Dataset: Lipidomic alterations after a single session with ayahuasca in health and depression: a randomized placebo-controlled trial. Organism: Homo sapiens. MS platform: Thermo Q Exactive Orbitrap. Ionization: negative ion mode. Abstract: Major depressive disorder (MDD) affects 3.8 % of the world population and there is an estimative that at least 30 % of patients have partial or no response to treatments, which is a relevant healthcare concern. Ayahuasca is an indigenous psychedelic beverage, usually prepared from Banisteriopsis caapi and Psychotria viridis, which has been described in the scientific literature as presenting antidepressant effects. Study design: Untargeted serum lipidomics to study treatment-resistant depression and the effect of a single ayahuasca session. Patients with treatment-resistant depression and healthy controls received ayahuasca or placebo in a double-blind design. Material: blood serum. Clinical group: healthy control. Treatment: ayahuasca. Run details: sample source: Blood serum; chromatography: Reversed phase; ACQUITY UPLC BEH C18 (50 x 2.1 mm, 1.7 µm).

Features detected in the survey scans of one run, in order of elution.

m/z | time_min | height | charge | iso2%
317.197 | 13.64 | 1.6e5 | - | -
391.198 | 13.64 | 1.6e5 | - | -
860.993 | 13.64 | 1.5e5 | - | -
209.004 | 13.64 | 1.3e5 | - | -
700.980 | 13.64 | 9.9e4 | - | -
188.010 | 13.64 | 8.8e4 | - | -
327.145 | 13.64 | 8.6e4 | - | -
371.207 | 13.65 | 1.9e5 | - | -
682.012 | 13.65 | 1.9e5 | - | -
779.993 | 13.65 | 1.3e5 | - | -
305.249 | 13.65 | 9.8e4 | - | -
141.063 | 13.67 | 1.5e5 | - | -
367.153 | 13.67 | 1.1e5 | - | -
173.002 | 13.67 | 9.0e4 | - | -
136.863 | 13.68 | 4.2e5 | - | -
141.023 | 13.68 | 3.8e5 | - | -
375.239 | 13.68 | 1.2e5 | - | -
371.171 | 13.68 | 1.0e5 | - | -
627.019 | 13.69 | 1.3e5 | - | -
306.027 | 13.69 | 1.0e5 | - | -
279.918 | 13.70 | 2.7e5 | - | -
140.973 | 13.70 | 1.6e5 | - | -
636.975 | 13.70 | 1.5e5 | - | -
434.932 | 13.70 | 1.2e5 | - | -
173.082 | 13.72 | 2.4e5 | - | -
357.155 | 13.72 | 1.0e5 | - | -
100.934 | 13.73 | 8.7e4 | - | -
247.014 | 13.74 | 2.8e5 | - | -
174.002 | 13.74 | 2.7e5 | - | -
171.027 | 13.74 | 1.7e5 | - | -
142.012 | 13.74 | 9.1e4 | - | -
125.900 | 13.75 | 2.7e5 | - | -
224.023 | 13.75 | 1.1e5 | - | -
200.945 | 13.77 | 5.1e5 | - | -
352.917 | 13.77 | 3.4e5 | - | -
117.019 | 13.77 | 3.0e5 | - | -
440.937 | 13.77 | 2.0e5 | - | -
213.016 | 13.77 | 1.3e5 | - | -
592.910 | 13.77 | 1.1e5 | - | -
358.935 | 13.78 | 4.5e5 | - | -
434.920 | 13.78 | 2.9e5 | - | -
141.023 | 13.78 | 2.9e5 | - | -
516.923 | 13.78 | 2.3e5 | - | -
282.948 | 13.78 | 1.9e5 | - | -
260.954 | 13.78 | 1.0e5 | - | -
172.106 | 13.78 | 9.7e4 | - | -
178.963 | 13.79 | 4.3e5 | - | -
178.951 | 13.79 | 1.4e5 | - | -
214.833 | 13.79 | 8.9e4 | - | -
148.970 | 13.81 | 1.9e5 | - | -
221.800 | 13.81 | 1.6e5 | - | -
203.030 | 13.85 | 1.0e5 | - | -
